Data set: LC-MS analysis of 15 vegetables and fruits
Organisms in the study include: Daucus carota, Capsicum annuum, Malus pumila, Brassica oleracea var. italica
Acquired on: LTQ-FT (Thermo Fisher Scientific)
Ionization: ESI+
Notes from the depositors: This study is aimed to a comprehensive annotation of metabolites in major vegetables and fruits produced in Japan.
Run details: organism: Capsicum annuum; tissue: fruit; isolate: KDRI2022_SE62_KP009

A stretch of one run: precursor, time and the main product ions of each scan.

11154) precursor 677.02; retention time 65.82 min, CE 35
<pre>
659.25 | 100
658.43 | 87
646.12 | 20
632.21 | 70
631.47 | 35
630.16 | 36
603.22 | 45
602.35 | 20
588.77 | 64
587.55 | 50
583.38 | 28
564.64 | 35
560.47 | 14
531.17 | 63
508.24 | 22
495.13 | 26
476.16 | 37
455.36 | 20
417.30 | 100
409.55 | 22
399.55 | 21
364.39 | 28
361.11 | 33
348.47 | 30
341.22 | 32
287.09 | 43
255.22 | 14
221.34 | 53
</pre>

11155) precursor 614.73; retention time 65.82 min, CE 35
<pre>
597.43 | 71
596.32 | 100
585.41 | 43
578.37 | 19
573.18 | 34
571.14 | 59
570.23 | 26
569.51 | 43
567.60 | 15
560.87 | 29
536.11 | 36
528.84 | 18
479.17 | 68
455.65 | 32
449.19 | 34
444.75 | 34
443.12 | 31
415.33 | 63
387.69 | 29
380.86 | 23
367.10 | 27
362.98 | 18
349.32 | 35
328.76 | 31
299.16 | 41
287.32 | 59
281.30 | 27
277.38 | 30
</pre>

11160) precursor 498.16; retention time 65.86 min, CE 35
<pre>
489.69 | 19
481.34 | 58
480.26 | 100
479.39 | 64
469.36 | 15
454.49 | 19
452.24 | 42
437.23 | 29
435.12 | 15
433.56 | 16
418.31 | 36
414.40 | 18
400.07 | 20
395.64 | 35
388.36 | 20
385.32 | 22
355.25 | 19
351.47 | 17
347.80 | 27
341.29 | 19
309.04 | 15
292.33 | 25
278.97 | 33
260.90 | 13
230.23 | 27
177.08 | 28
164.68 | 14
159.09 | 15
</pre>

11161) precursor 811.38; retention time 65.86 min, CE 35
<pre>
793.47 | 3
792.63 | 5
779.27 | 4
767.42 | 27
733.78 | 5
634.37 | 3
632.34 | 2
577.23 | 7
517.27 | 5
483.31 | 13
474.23 | 100
455.32 | 2
446.14 | 6
439.54 | 33
438.87 | 6
437.54 | 13
431.23 | 2
384.48 | 2
383.40 | 3
370.18 | 3
355.08 | 9
338.31 | 70
329.26 | 2
309.72 | 5
299.09 | 3
293.02 | 42
282.09 | 3
264.99 | 5
</pre>

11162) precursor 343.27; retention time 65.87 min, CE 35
<pre>
325.22 | 100
307.22 | 5
240.30 | 3
</pre>

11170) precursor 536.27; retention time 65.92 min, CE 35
<pre>
518.28 | 2
390.31 | 4
372.23 | 100
354.25 | 8
326.23 | 1
267.12 | 2
215.18 | 1
</pre>

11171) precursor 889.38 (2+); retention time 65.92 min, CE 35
<pre>
1489.17 | 2
1426.44 | 1
1425.30 | 1
1134.38 | 5
1133.24 | 8
1102.45 | 2
1101.47 | 2
1097.23 | 2
1064.91 | 1
873.49 | 100
864.59 | 3
857.51 | 40
855.32 | 2
827.96 | 27
811.99 | 31
795.97 | 23
777.78 | 1
750.32 | 2
734.28 | 2
646.28 | 2
645.20 | 16
614.26 | 3
613.23 | 11
522.26 | 1
490.23 | 1
</pre>

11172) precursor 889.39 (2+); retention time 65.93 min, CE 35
<pre>
1489.23 | 3
1457.59 | 3
1425.33 | 2
1134.57 | 2
1133.25 | 19
1101.21 | 10
1097.09 | 2
1010.31 | 2
918.21 | 2
874.14 | 2
873.28 | 100
864.43 | 2
857.38 | 36
856.67 | 6
827.80 | 25
816.50 | 2
811.75 | 35
795.74 | 29
750.38 | 2
734.31 | 3
720.24 | 2
645.27 | 18
644.66 | 4
643.25 | 2
614.28 | 1
613.26 | 15
612.22 | 3
522.41 | 2
</pre>

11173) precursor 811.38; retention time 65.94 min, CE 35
<pre>
793.26 | 1
775.65 | 2
767.33 | 21
698.02 | 3
666.16 | 2
649.55 | 2
639.07 | 2
576.69 | 2
523.38 | 2
497.00 | 3
483.35 | 7
474.87 | 2
474.12 | 100
465.10 | 2
457.25 | 2
440.41 | 2
439.38 | 14
437.22 | 2
429.29 | 5
417.32 | 3
411.21 | 2
355.22 | 9
338.12 | 49
319.93 | 2
309.22 | 2
293.18 | 22
281.98 | 4
264.94 | 6
</pre>

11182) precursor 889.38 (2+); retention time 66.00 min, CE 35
<pre>
1488.74 | 2
1405.34 | 2
1286.40 | 2
1133.34 | 12
1115.44 | 2
1101.33 | 5
1097.24 | 5
1065.37 | 2
875.20 | 2
873.22 | 100
864.19 | 3
857.24 | 42
855.22 | 2
828.52 | 4
827.77 | 25
812.78 | 3
811.72 | 40
803.09 | 2
795.77 | 26
750.57 | 2
729.33 | 2
645.21 | 17
644.53 | 3
643.24 | 5
613.38 | 10
612.69 | 2
611.16 | 1
522.31 | 2
</pre>

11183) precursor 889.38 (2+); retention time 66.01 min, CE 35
<pre>
1457.23 | 1
1405.28 | 1
1286.31 | 1
1134.43 | 4
1133.37 | 12
1101.31 | 4
1097.36 | 4
1065.21 | 2
1010.34 | 2
978.34 | 1
875.76 | 1
873.53 | 100
864.40 | 2
857.57 | 52
855.34 | 2
848.52 | 2
827.99 | 33
812.03 | 42
796.02 | 28
734.54 | 3
646.32 | 3
645.27 | 14
644.55 | 2
614.36 | 3
613.23 | 10
522.20 | 1
492.23 | 2
460.28 | 1
</pre>

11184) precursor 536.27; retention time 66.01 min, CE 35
<pre>
518.35 | 2
490.23 | 1
390.30 | 3
372.23 | 100
354.29 | 9
326.25 | 2
267.18 | 1
251.15 | 1
215.10 | 1
</pre>

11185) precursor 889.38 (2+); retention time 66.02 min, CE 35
<pre>
1489.54 | 1
1425.54 | 1
1286.35 | 2
1134.34 | 7
1133.27 | 11
1102.34 | 2
1101.32 | 4
1097.25 | 2
1083.47 | 1
874.44 | 9
873.60 | 100
858.48 | 7
857.60 | 43
855.94 | 2
855.31 | 2
828.93 | 3
828.05 | 36
812.47 | 25
811.82 | 25
796.83 | 5
796.08 | 26
750.60 | 2
734.60 | 2
646.29 | 6
645.20 | 15
614.20 | 3
613.18 | 10
492.19 | 2
</pre>

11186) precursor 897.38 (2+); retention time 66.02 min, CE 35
<pre>
1286.68 | 5
1284.01 | 6
1149.14 | 24
1133.40 | 100
1131.60 | 11
1117.18 | 8
1101.46 | 17
1097.15 | 6
1077.47 | 6
1065.13 | 8
974.74 | 7
881.14 | 59
872.33 | 52
865.37 | 19
863.34 | 14
827.87 | 10
826.74 | 7
824.95 | 8
797.63 | 8
661.19 | 46
645.31 | 49
643.26 | 15
629.39 | 16
613.24 | 27
579.57 | 6
490.47 | 8
432.22 | 7
356.92 | 6
</pre>

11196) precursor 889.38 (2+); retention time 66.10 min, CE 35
<pre>
1489.31 | 2
1457.51 | 1
1286.43 | 1
1134.36 | 4
1133.36 | 11
1132.70 | 2
1102.46 | 1
1101.22 | 4
1097.32 | 3
1065.30 | 1
1010.34 | 2
873.47 | 100
864.13 | 1
859.10 | 1
857.49 | 44
855.35 | 2
848.41 | 1
827.94 | 34
812.38 | 16
811.74 | 28
795.99 | 31
734.57 | 2
646.26 | 3
645.28 | 13
644.56 | 2
643.15 | 1
614.24 | 3
613.23 | 12
</pre>

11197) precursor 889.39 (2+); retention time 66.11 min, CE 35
<pre>
1405.25 | 2
1134.33 | 2
1133.26 | 20
1115.21 | 1
1101.52 | 4
1100.78 | 2
1097.49 | 3
1065.22 | 2
1010.34 | 2
873.23 | 100
864.18 | 3
857.43 | 33
856.81 | 15
855.10 | 3
828.78 | 2
827.82 | 29
811.74 | 41
795.82 | 29
750.30 | 1
734.37 | 3
645.23 | 17
644.42 | 3
643.22 | 2
613.37 | 12
612.64 | 2
492.22 | 2
490.36 | 1
460.15 | 2
</pre>

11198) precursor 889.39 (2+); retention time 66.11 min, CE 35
<pre>
1286.29 | 2
1134.30 | 6
1133.33 | 12
1102.35 | 2
1101.26 | 4
1098.36 | 1
1097.26 | 3
875.63 | 1
874.46 | 13
873.59 | 100
864.57 | 2
857.96 | 26
857.35 | 20
856.42 | 2
855.52 | 3
828.96 | 4
828.06 | 31
812.89 | 4
812.08 | 36
803.02 | 1
796.95 | 3
796.09 | 21
792.28 | 2
750.65 | 2
646.21 | 5
645.17 | 19
614.29 | 4
613.20 | 9
</pre>

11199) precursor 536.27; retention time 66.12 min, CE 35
<pre>
518.08 | 3
390.28 | 4
372.23 | 100
354.27 | 11
326.28 | 2
267.11 | 2
251.15 | 1
233.11 | 1
</pre>

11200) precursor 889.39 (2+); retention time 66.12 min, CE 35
<pre>
1406.70 | 2
1135.40 | 8
1134.32 | 10
1133.37 | 5
1103.25 | 3
1102.27 | 3
1101.30 | 2
1099.32 | 2
1066.21 | 2
874.88 | 25
874.24 | 100
865.44 | 4
858.45 | 50
857.84 | 8
828.74 | 44
813.09 | 29
812.45 | 23
797.42 | 6
796.65 | 34
751.13 | 2
735.53 | 3
647.22 | 3
646.18 | 10
645.24 | 7
615.21 | 3
614.34 | 6
613.35 | 7
491.30 | 2
</pre>

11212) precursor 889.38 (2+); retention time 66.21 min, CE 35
<pre>
1490.52 | 2
1458.54 | 2
1406.26 | 3
1135.43 | 5
1134.34 | 12
1133.26 | 11
1102.33 | 4
1101.51 | 4
874.50 | 32
873.70 | 100
864.79 | 5
858.35 | 16
857.69 | 59
856.19 | 4
828.89 | 11
828.29 | 39
812.89 | 10
812.17 | 52
796.49 | 29
795.88 | 11
782.23 | 2
766.90 | 3
735.14 | 2
646.33 | 7
645.20 | 22
614.20 | 8
613.12 | 15
596.38 | 3
</pre>

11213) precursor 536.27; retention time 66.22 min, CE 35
<pre>
519.15 | 5
491.21 | 1
391.29 | 2
390.28 | 2
373.24 | 100
372.22 | 46
355.27 | 7
354.15 | 4
327.32 | 2
268.14 | 2
233.21 | 1
216.25 | 1
</pre>

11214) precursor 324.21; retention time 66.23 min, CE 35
<pre>
306.22 | 1
268.11 | 100
212.06 | 3
</pre>

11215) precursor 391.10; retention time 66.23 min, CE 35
<pre>
388.45 | 2
374.34 | 3
373.24 | 19
372.40 | 39
360.04 | 3
359.24 | 7
355.18 | 3
348.56 | 2
345.09 | 5
344.31 | 2
342.27 | 8
341.24 | 47
331.13 | 2
330.48 | 2
323.31 | 3
311.18 | 3
309.87 | 3
309.02 | 100
293.09 | 2
291.20 | 2
285.67 | 2
282.13 | 2
279.11 | 12
260.77 | 2
190.58 | 2
166.90 | 15
156.84 | 2
148.93 | 68
</pre>

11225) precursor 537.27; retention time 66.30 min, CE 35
<pre>
519.08 | 6
491.19 | 2
391.34 | 4
390.26 | 3
373.22 | 100
372.23 | 54
355.27 | 7
354.38 | 6
327.36 | 2
326.13 | 1
268.19 | 2
267.18 | 2
252.02 | 1
234.22 | 1
</pre>

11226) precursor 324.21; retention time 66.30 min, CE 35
<pre>
306.05 | 2
268.11 | 100
212.12 | 3
</pre>

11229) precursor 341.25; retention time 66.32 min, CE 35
<pre>
325.27 | 100
307.30 | 3
301.39 | 1
268.25 | 5
247.25 | 1
240.31 | 71
</pre>

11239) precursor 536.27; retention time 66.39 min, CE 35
<pre>
519.28 | 4
518.32 | 2
391.17 | 5
390.26 | 4
373.22 | 100
372.20 | 97
355.23 | 7
354.34 | 7
327.27 | 2
326.32 | 2
268.16 | 2
267.21 | 1
252.20 | 2
233.22 | 1
216.18 | 1
</pre>

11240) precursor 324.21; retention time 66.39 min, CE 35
<pre>
306.23 | 1
268.14 | 100
212.02 | 3
</pre>

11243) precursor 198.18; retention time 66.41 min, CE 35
<pre>
180.98 | 14
180.07 | 40
163.01 | 23
156.03 | 12
151.98 | 17
142.06 | 11
139.10 | 12
137.93 | 12
134.97 | 14
128.04 | 34
124.95 | 29
123.92 | 10
120.94 | 51
113.98 | 42
110.99 | 39
108.97 | 13
106.94 | 60
99.97 | 34
96.93 | 99
94.93 | 52
92.97 | 52
85.94 | 27
82.92 | 100
80.86 | 45
78.88 | 22
71.89 | 24
70.83 | 13
68.91 | 54
</pre>

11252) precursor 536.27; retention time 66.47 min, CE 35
<pre>
518.21 | 2
390.21 | 4
372.23 | 100
354.25 | 9
326.23 | 2
267.16 | 2
251.12 | 1
233.24 | 1
215.13 | 1
</pre>
